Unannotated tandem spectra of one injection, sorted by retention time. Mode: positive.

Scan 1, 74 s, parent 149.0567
[149.0601,1000]
[105.0317,120]
[132.0012,41]
[122.0189,39]
[106.0351,33]
[130.0107,29]
[78.0435,26]
[145.9670,24]
[126.0165,23]
[109.9774,21]

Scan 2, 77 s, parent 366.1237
[339.2222,1000]
[357.2378,931]
[152.0489,884]
[295.7076,791]
[144.0678,768]
[307.9281,698]
[313.2091,651]
[321.1937,651]
[251.0723,605]
[355.2083,581]

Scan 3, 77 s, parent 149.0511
[105.0345,1000]
[131.9973,235]
[102.9730,188]
[116.9634,147]
[130.0824,141]
[90.9473,118]
[146.0296,112]
[88.0723,106]

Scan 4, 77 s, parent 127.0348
[84.9599,1000]
[110.0604,278]
[88.0226,270]
[109.0472,235]
[85.0373,226]
[109.0272,148]

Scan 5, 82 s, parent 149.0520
[105.0322,1000]
[135.0373,244]
[126.0310,217]
[119.0178,191]
[106.0333,178]
[122.0209,178]
[140.9404,178]
[137.0168,164]
[116.9657,158]
[132.0002,158]

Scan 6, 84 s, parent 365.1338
[365.1391,1000]
[325.2881,107]
[85.0294,104]
[305.1003,101]
[331.0403,92]
[304.9792,83]
[163.0995,80]
[275.1999,80]
[319.1973,77]
[339.2053,71]

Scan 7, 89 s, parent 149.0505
[105.0359,1000]
[132.0026,306]
[120.0315,181]
[106.0371,163]
[147.0301,156]
[121.0304,150]
[81.0325,125]
[139.9820,112]
[95.0473,100]

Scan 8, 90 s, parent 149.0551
[105.0323,1000]
[132.0088,464]
[106.0364,327]
[130.0879,318]
[105.0161,273]
[84.0466,218]
[143.0011,218]
[99.0031,155]

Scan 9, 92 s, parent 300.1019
[198.0215,1000]
[300.0994,854]
[134.0593,633]
[256.0739,266]
[199.0288,241]
[200.0189,201]
[108.0457,198]
[162.0640,183]
[236.0481,121]
[82.1147,98]

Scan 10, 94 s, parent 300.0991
[300.1008,1000]
[198.0204,569]
[134.0613,396]
[298.0895,242]
[256.0725,166]
[258.0779,105]
[200.0176,102]
[283.1191,76]
[257.0810,69]
[238.9980,66]

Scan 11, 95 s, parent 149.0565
[149.0599,1000]
[105.0334,313]
[85.0320,46]
[123.0800,34]
[100.0741,27]
[132.0039,23]

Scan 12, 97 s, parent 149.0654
[105.0333,1000]
[106.0371,447]
[84.9650,298]
[130.0780,254]
[102.0564,237]
[136.9911,228]
[132.0383,202]

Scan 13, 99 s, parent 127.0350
[127.0385,1000]
[84.9596,489]
[99.0445,73]
[102.9719,67]
[81.0334,51]
[102.9555,51]

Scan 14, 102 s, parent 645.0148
[645.0121,1000]
[539.0883,249]
[207.0516,225]
[439.9813,207]
[455.9578,207]
[554.3287,207]
[337.0942,195]
[354.0440,189]
[425.9231,189]
[552.9702,166]

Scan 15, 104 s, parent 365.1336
[236.9149,1000]
[355.2208,977]
[337.2052,884]
[234.1347,744]
[99.9848,721]
[331.2487,721]
[195.1297,605]
[164.9845,558]
[361.8846,558]
[286.9797,535]

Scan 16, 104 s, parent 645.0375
[396.0204,1000]
[375.0080,840]
[580.9197,800]
[459.9780,660]
[642.9854,660]
[540.0053,640]
[226.9991,620]
[536.0237,620]
[515.1431,600]
[534.0540,520]

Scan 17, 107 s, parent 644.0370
[641.0078,1000]
[149.0586,526]
[492.9757,400]
[603.0421,400]
[454.4384,368]
[518.0073,358]
[427.0979,326]
[492.5509,326]
[637.9785,326]
[451.0036,316]

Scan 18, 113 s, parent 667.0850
[622.0317,1000]
[623.0340,324]
[353.0805,159]
[395.4733,128]
[169.0247,118]
[380.9734,118]
[413.9803,118]
[334.9431,115]
[486.1441,112]
[527.9913,105]

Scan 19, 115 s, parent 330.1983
[149.0600,1000]
[330.1982,113]
[241.0546,66]
[150.0640,51]
[265.2623,48]
[105.0300,46]
[207.1268,40]
[243.0252,40]
[287.0613,40]
[126.0555,39]

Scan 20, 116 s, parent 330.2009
[149.0610,1000]
[105.0351,160]
[183.1494,96]
[86.0968,62]
[120.0797,53]
[239.2540,50]
[137.0700,48]
[265.2480,48]
[209.8617,46]
[116.0718,45]

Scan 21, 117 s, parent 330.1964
[149.0598,1000]
[86.0949,73]
[150.0604,73]
[225.1345,66]
[241.0065,63]
[107.0138,60]
[110.0704,52]
[267.3276,47]
[156.0783,46]
[328.0407,37]

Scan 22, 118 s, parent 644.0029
[641.0022,1000]
[641.5035,690]
[550.9292,655]
[139.0563,604]
[393.9903,569]
[462.3831,569]
[578.8914,569]
[622.0584,552]
[459.8813,517]
[478.2140,517]

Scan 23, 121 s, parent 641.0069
[555.0063,1000]
[641.0091,720]
[602.0256,700]
[519.9611,660]
[622.0373,660]
[488.2099,640]
[348.8898,560]
[399.0204,540]
[524.9097,540]
[555.1221,540]

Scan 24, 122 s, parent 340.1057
[338.1085,1000]
[163.0753,105]
[231.1162,47]
[191.1482,46]
[313.2048,46]
[323.1800,46]
[324.1443,46]
[105.0327,44]
[115.0764,44]
[248.9597,44]

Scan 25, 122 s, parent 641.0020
[602.0288,1000]
[603.0233,588]
[442.0370,471]
[641.0098,447]
[373.9577,435]
[524.0995,424]
[602.7094,424]
[305.0802,376]
[267.9465,365]
[488.0333,365]

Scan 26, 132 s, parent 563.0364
[293.0146,1000]
[294.0244,144]
[305.0618,106]
[337.1087,95]
[538.9745,92]
[271.0315,90]
[515.0090,90]
[393.1457,76]
[421.9771,66]
[459.7952,66]

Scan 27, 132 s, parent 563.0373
[293.0129,1000]
[294.0142,195]
[465.0474,107]
[467.9858,101]
[499.5050,93]
[512.0671,91]
[156.0115,88]
[195.1066,85]
[225.0251,85]
[249.0665,85]

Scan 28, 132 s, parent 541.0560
[271.0346,1000]
[156.0111,756]
[345.0002,191]
[215.0317,130]
[276.7939,130]
[105.0260,120]
[448.5201,120]
[195.0303,107]
[433.8016,107]
[115.0200,100]

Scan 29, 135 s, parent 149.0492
[105.0327,1000]
[95.0484,147]
[84.0117,142]
[104.0575,133]
[126.9459,133]
[130.0934,124]
[99.0417,101]
[127.0005,92]
[85.0279,83]
[132.0060,78]

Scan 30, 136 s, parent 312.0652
[312.0688,1000]
[149.0596,940]
[134.0607,443]
[294.0572,123]
[161.0854,104]
[189.0796,94]
[136.0775,92]
[108.0419,90]
[147.0583,73]
[147.0820,71]

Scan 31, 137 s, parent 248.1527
[225.0923,1000]
[229.2032,273]
[248.1551,272]
[155.1212,205]
[240.1385,167]
[226.0981,147]
[129.1400,128]
[207.0798,106]
[113.0687,105]
[112.1137,98]

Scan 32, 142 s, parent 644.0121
[644.0135,1000]
[641.0127,106]
[137.0777,87]
[559.1430,85]
[211.0077,78]
[457.0123,78]
[334.0866,76]
[524.0310,74]
[129.0849,72]
[607.3342,69]

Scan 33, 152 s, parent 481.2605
[481.2650,1000]
[337.0984,531]
[477.9957,178]
[385.0405,169]
[185.0728,119]
[337.0045,109]
[379.0064,109]
[208.1077,97]
[223.0937,94]
[355.1918,94]

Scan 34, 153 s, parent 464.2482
[464.2523,1000]
[319.0419,120]
[372.1093,86]
[199.0340,83]
[426.1077,81]
[199.0917,71]
[273.1332,66]
[269.2495,64]
[418.1723,64]
[114.1022,59]

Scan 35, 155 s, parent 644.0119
[644.0130,1000]
[641.0024,194]
[217.0465,77]
[382.9805,61]
[486.0575,61]
[393.9848,59]
[582.7299,59]
[397.1384,57]
[460.8852,55]
[619.0593,55]

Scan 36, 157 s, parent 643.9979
[602.0175,1000]
[641.0217,726]
[337.1041,507]
[433.4695,507]
[540.7408,466]
[330.9957,424]
[474.9999,424]
[522.0180,411]
[551.2056,411]
[267.0483,383]

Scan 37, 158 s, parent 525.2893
[525.2834,1000]
[136.0677,115]
[337.1996,101]
[412.9950,99]
[506.7007,93]
[432.1085,88]
[186.0488,85]
[274.8946,82]
[301.1014,82]
[337.1025,82]

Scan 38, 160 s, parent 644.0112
[644.0136,1000]
[149.0597,109]
[409.9314,97]
[331.1447,92]
[601.9958,78]
[641.0078,78]
[146.0830,71]
[371.0651,71]
[604.0527,71]
[332.9632,69]

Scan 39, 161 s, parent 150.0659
[146.0285,1000]
[105.0340,782]
[104.0090,636]
[105.1330,636]
[122.0191,618]
[77.0385,582]
[126.9977,455]
[97.0291,436]
[139.0338,382]
[131.9306,309]

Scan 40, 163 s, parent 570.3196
[423.2700,1000]
[568.2642,942]
[337.0997,902]
[442.0548,902]
[570.3171,843]
[206.1182,765]
[207.0163,726]
[349.9063,706]
[212.1768,667]
[184.0954,647]

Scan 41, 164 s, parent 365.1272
[352.2277,1000]
[319.2016,953]
[195.0357,810]
[127.0346,786]
[163.0008,762]
[289.0751,762]
[172.9630,715]
[361.2247,690]
[285.0542,667]
[129.1036,643]

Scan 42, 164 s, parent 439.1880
[439.1821,1000]
[202.0558,203]
[323.0889,192]
[201.0546,168]
[422.1594,165]
[298.1042,151]
[256.0689,148]
[235.9312,131]
[307.0748,124]
[347.2299,120]

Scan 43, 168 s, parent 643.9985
[641.0081,1000]
[622.0249,775]
[486.2606,487]
[365.1400,437]
[364.9684,412]
[640.7484,400]
[234.8457,375]
[243.9403,375]
[290.1561,363]
[435.3606,363]

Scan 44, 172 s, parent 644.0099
[644.0066,1000]
[371.9113,122]
[464.4264,101]
[297.9649,98]
[466.0289,98]
[622.0389,90]
[278.0300,85]
[318.9608,85]
[476.9279,82]
[221.9345,79]

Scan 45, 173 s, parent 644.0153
[644.0128,1000]
[378.8927,121]
[602.0255,108]
[399.0225,90]
[335.1754,85]
[231.1158,80]
[524.4966,80]
[217.9730,77]
[457.4621,72]
[494.4849,72]

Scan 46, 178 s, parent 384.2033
[260.1267,1000]
[384.2062,395]
[259.1306,145]
[112.0950,139]
[199.1293,133]
[333.0097,123]
[188.1078,108]
[229.9163,108]
[370.2412,102]
[174.0998,99]

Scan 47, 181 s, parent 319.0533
[319.0566,1000]
[97.0640,548]
[267.0750,532]
[151.0174,516]
[261.0385,484]
[213.0758,468]
[276.9798,436]
[301.1569,436]
[294.9527,419]
[151.0611,403]

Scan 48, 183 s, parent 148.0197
[105.0344,1000]
[130.0835,855]
[123.9646,385]
[133.0535,337]
[131.0005,313]
[78.9986,301]
[135.0882,193]

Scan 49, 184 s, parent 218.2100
[218.2122,1000]
[105.0339,344]
[215.0264,314]
[191.0342,110]
[197.0045,107]
[173.9950,104]
[106.0373,85]
[204.0569,85]
[147.1142,82]
[154.0042,82]

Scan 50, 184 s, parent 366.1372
[366.1393,1000]
[237.0496,371]
[300.1139,359]
[329.0834,348]
[105.0325,326]
[229.0894,326]
[339.2231,326]
[233.0202,315]
[321.2001,315]
[275.1707,303]

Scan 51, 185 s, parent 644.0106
[644.0108,1000]
[602.0318,148]
[642.2942,107]
[337.1065,95]
[547.9470,86]
[388.7873,84]
[436.0652,74]
[149.0591,72]
[452.0452,72]
[477.2018,69]

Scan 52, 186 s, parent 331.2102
[149.0584,1000]
[331.2103,656]
[329.1909,93]
[150.0650,55]
[212.7876,32]
[202.7798,31]
[201.0200,30]
[110.0696,29]
[149.0328,29]
[272.1360,29]

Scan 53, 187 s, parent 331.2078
[331.2078,1000]
[149.0596,845]
[329.1882,127]
[150.0624,89]
[105.0341,74]
[268.2057,55]
[292.0988,50]
[315.1250,47]
[270.1091,42]
[251.1279,41]

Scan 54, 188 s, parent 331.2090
[331.2091,1000]
[149.0601,713]
[329.1940,127]
[329.1599,61]
[150.0653,53]
[105.0324,39]
[297.0108,31]
[250.9431,25]
[204.9722,20]
[322.0412,20]

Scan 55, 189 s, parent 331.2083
[331.2111,1000]
[149.0590,351]
[329.1959,74]
[150.0629,39]
[283.0180,23]
[263.0718,19]
[261.9843,18]
[269.1393,18]
[310.0107,16]
[187.1105,16]

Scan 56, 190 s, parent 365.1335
[276.0807,1000]
[248.9567,929]
[192.1057,762]
[185.1041,667]
[273.0927,667]
[203.1163,643]
[337.2450,643]
[358.6925,643]
[333.9276,619]
[338.9603,619]

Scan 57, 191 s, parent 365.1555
[220.0239,1000]
[312.2903,978]
[205.0691,956]
[331.9860,733]
[161.0438,667]
[363.2179,667]
[171.0042,555]
[262.9955,533]
[363.1519,533]
[304.1976,467]

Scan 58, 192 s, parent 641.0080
[641.0131,1000]
[337.1079,925]
[602.0306,657]
[200.1152,597]
[351.1498,582]
[289.9953,522]
[86.0978,492]
[168.0430,492]
[308.9982,492]
[363.0692,478]

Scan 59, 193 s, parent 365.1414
[365.1374,1000]
[124.0784,126]
[123.0819,115]
[245.1282,90]
[336.3787,88]
[283.1441,85]
[235.9294,79]
[256.1174,79]
[159.0598,68]
[194.9776,68]

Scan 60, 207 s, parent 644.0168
[644.0097,1000]
[641.0118,118]
[641.4918,76]
[595.7044,62]
[464.0842,54]
[137.9783,51]
[439.0391,51]
[353.2867,50]
[381.1355,50]
[219.9879,48]

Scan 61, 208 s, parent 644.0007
[644.0094,1000]
[177.1094,86]
[322.9682,66]
[532.4811,63]
[458.9283,58]
[560.4924,55]
[197.0902,49]
[520.5667,49]
[568.4114,49]
[446.9877,47]

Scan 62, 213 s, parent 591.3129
[343.1681,1000]
[344.1728,572]
[591.3185,439]
[285.1558,215]
[470.2621,133]
[225.1380,113]
[211.1221,104]
[164.0669,94]
[320.0428,84]
[239.1518,82]

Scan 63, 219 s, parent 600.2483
[303.1695,1000]
[180.1011,835]
[304.1726,201]
[181.1051,185]
[301.1489,157]
[124.0733,123]
[138.0922,112]
[597.2229,112]
[299.1420,107]
[302.1571,107]

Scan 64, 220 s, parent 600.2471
[303.1688,1000]
[180.1007,808]
[304.1695,162]
[502.7642,137]
[216.9277,134]
[275.1071,134]
[597.3599,131]
[337.0918,118]
[475.1737,110]
[305.1872,104]

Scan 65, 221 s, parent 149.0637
[149.0598,1000]
[105.0329,166]
[127.0533,63]
[121.0748,51]
[80.9939,34]

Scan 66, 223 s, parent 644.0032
[644.0104,1000]
[429.1278,104]
[622.0342,96]
[410.8187,80]
[433.0236,77]
[224.1670,75]
[437.7245,72]
[227.0246,70]
[527.8798,70]
[561.5436,70]

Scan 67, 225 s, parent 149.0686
[105.0348,1000]
[130.0719,187]

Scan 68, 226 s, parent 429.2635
[429.2660,1000]
[253.0918,119]
[268.0617,89]
[276.1315,86]
[377.6586,86]
[358.0675,84]
[199.9857,81]
[264.1246,78]
[97.9838,76]
[181.9897,76]

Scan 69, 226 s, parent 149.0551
[105.0349,1000]
[107.0882,365]
[95.0101,278]
[145.9826,278]
[130.9738,244]
[108.9863,235]
[106.0409,217]
[113.0469,183]
[122.0157,183]
[124.9882,174]

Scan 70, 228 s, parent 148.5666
[105.0315,1000]
[130.0837,671]
[132.0046,521]
[124.0149,452]
[112.0807,438]
[134.0234,411]
[133.0646,274]
[124.9767,247]

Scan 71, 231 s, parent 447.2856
[257.0688,1000]
[407.0533,891]
[395.0935,869]
[149.9941,848]
[267.0594,761]
[117.0568,695]
[149.0630,695]
[378.9986,674]
[382.8296,674]
[291.1863,630]

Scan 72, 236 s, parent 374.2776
[355.2632,1000]
[356.2678,222]
[213.1632,89]
[374.2795,79]
[147.1179,58]
[357.2683,54]
[135.1189,46]
[247.1712,44]
[133.0991,40]
[337.2546,40]

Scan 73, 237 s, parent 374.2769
[355.2630,1000]
[356.2663,321]
[145.1015,96]
[374.2781,90]
[357.2757,80]
[121.0997,70]
[171.1206,64]
[261.1829,59]
[247.1698,54]
[245.1530,51]

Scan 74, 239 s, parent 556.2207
[301.1572,1000]
[302.1611,328]
[414.2747,186]
[225.1228,182]
[273.1597,169]
[519.9594,166]
[556.2275,159]
[141.0778,115]
[246.9180,108]
[542.2578,101]

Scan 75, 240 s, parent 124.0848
[124.0873,1000]
[85.0755,99]
[97.0761,96]
[107.0842,78]

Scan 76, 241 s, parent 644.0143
[644.0175,1000]
[337.1084,114]
[622.0221,114]
[615.8196,105]
[560.3544,102]
[494.0871,96]
[609.6982,96]
[611.2736,87]
[365.1730,84]
[520.0041,84]

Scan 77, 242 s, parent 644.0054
[644.0096,1000]
[277.1214,82]
[337.1062,76]
[449.1818,76]
[519.9468,74]
[409.0652,69]
[209.0424,67]
[142.9329,65]
[510.9865,65]
[571.2902,65]

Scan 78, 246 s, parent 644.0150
[644.0114,1000]
[177.0566,146]
[622.0142,105]
[602.0301,100]
[99.9849,94]
[253.0111,89]
[422.2014,89]
[205.0140,84]
[333.1539,78]
[356.0558,78]

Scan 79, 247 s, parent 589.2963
[343.1639,1000]
[589.3040,286]
[464.2127,223]
[344.1638,210]
[465.2310,133]
[346.1901,131]
[466.2333,101]
[586.2278,90]
[425.0752,72]
[407.2074,68]

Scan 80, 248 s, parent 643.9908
[640.9977,1000]
[183.1033,500]
[591.1846,471]
[177.1598,397]
[245.1432,397]
[434.6503,397]
[578.2756,397]
[306.9124,382]
[327.1423,382]
[218.9529,368]

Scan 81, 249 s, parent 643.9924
[641.0077,1000]
[542.2470,606]
[337.4077,591]
[232.0759,561]
[532.0181,561]
[293.9212,530]
[333.9715,515]
[615.8554,455]
[364.0838,440]
[300.2064,424]

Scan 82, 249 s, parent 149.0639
[149.0606,1000]
[105.0316,218]
[126.0373,97]
[144.9915,94]
[130.0882,74]

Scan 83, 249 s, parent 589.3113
[343.1651,1000]
[464.2141,396]
[344.1670,350]
[467.2394,207]
[466.2347,197]
[346.1934,159]
[411.2189,141]
[465.2293,130]
[333.1823,115]
[337.1030,115]

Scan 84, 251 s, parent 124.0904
[124.0878,1000]
[84.9652,66]
[110.0383,66]

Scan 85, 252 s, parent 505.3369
[505.3351,1000]
[136.0102,155]
[317.9903,127]
[503.3108,117]
[393.1949,114]
[442.9034,114]
[389.1233,104]
[423.4331,101]
[443.2138,95]
[193.0967,92]

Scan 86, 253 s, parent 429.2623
[429.2586,1000]
[413.1578,81]
[170.9971,72]
[273.1088,72]
[209.9864,63]
[310.3829,59]
[351.9537,59]
[389.1929,59]
[243.9439,58]
[380.1765,58]

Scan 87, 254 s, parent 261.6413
[241.1294,1000]
[223.1210,405]
[232.1245,312]
[250.1361,283]
[183.0914,204]
[204.0937,151]
[224.1215,145]
[157.0787,122]
[165.0605,109]
[185.0840,109]

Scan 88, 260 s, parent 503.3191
[503.3175,1000]
[232.8964,123]
[199.1552,105]
[105.0321,95]
[409.1475,85]
[142.9431,80]
[277.0141,77]
[254.9340,72]
[455.1090,72]
[228.1806,69]

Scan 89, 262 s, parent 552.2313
[529.2193,1000]
[413.2394,329]
[493.1907,261]
[431.2483,179]
[395.2224,172]
[530.2194,127]
[511.2061,111]
[495.2129,107]
[470.0566,95]
[458.2927,88]

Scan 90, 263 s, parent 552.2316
[529.2160,1000]
[511.2054,579]
[413.2408,414]
[431.2467,292]
[395.2271,257]
[493.1818,238]
[547.2343,130]
[229.1970,122]
[337.1051,122]
[530.1360,122]

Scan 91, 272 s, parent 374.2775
[355.2639,1000]
[356.2671,317]
[239.1800,112]
[374.2777,102]
[245.1534,81]
[213.1638,77]
[254.2040,65]
[337.2528,63]
[159.1165,62]
[199.1486,56]

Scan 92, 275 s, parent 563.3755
[563.3765,1000]
[285.9640,16]
[282.9485,15]
[432.2794,14]
[220.0197,13]
[378.2667,13]
[252.9346,13]
[314.0024,13]
[396.1414,13]
[515.2219,13]

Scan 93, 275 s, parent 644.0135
[644.0098,1000]
[527.9808,130]
[609.2857,114]
[204.0485,108]
[582.5267,97]
[429.2407,95]
[548.9537,92]
[178.9346,89]
[188.9398,86]
[399.7928,86]

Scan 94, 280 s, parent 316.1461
[149.0596,1000]
[105.0342,220]
[150.0643,185]
[151.0672,51]
[240.0588,46]
[180.0998,41]
[150.1129,35]
[274.0685,35]
[209.0485,33]
[166.0822,31]

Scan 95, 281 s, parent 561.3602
[561.3621,1000]
[337.1134,167]
[370.1832,121]
[312.1339,115]
[541.3508,101]
[494.9741,99]
[80.9446,96]
[116.0789,90]
[543.0779,90]
[292.2118,82]

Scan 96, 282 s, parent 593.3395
[303.1704,1000]
[180.1024,710]
[593.3337,358]
[343.1655,284]
[304.1736,258]
[344.1701,211]
[468.2479,190]
[591.3187,182]
[181.1043,141]
[124.0773,90]

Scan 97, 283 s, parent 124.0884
[124.0867,1000]
[107.0582,119]
[82.0670,98]
[84.0456,81]
[89.9423,69]
[90.9480,57]

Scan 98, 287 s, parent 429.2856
[429.2791,1000]
[364.0155,113]
[187.1456,103]
[381.9770,97]
[212.9169,87]
[334.9945,87]
[153.0387,82]
[302.9442,76]
[164.1165,74]
[388.9911,74]

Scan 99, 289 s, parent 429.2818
[429.2829,1000]
[396.1387,107]
[145.1032,94]
[294.2236,87]
[413.3066,87]
[387.2288,84]
[341.9633,75]
[243.0395,73]
[294.8837,73]
[219.0899,66]

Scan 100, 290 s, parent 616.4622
[245.9384,1000]
[290.9258,845]
[540.0030,826]
[616.4705,602]
[393.9707,566]
[455.9930,549]
[331.9542,477]
[477.9850,467]
[247.9332,411]
[287.9480,405]

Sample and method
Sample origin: Homo sapiens
Instrument: impact
Study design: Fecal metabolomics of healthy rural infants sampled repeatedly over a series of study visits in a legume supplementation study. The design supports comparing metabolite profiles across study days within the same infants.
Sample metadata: time: day 0; material: feces; extract: ethanol-water (9:1); method: C18 reverse phase, ESI positive, Maxis Impact HD; clinical group: healthy
Study: Malawi Legume Study
Accession: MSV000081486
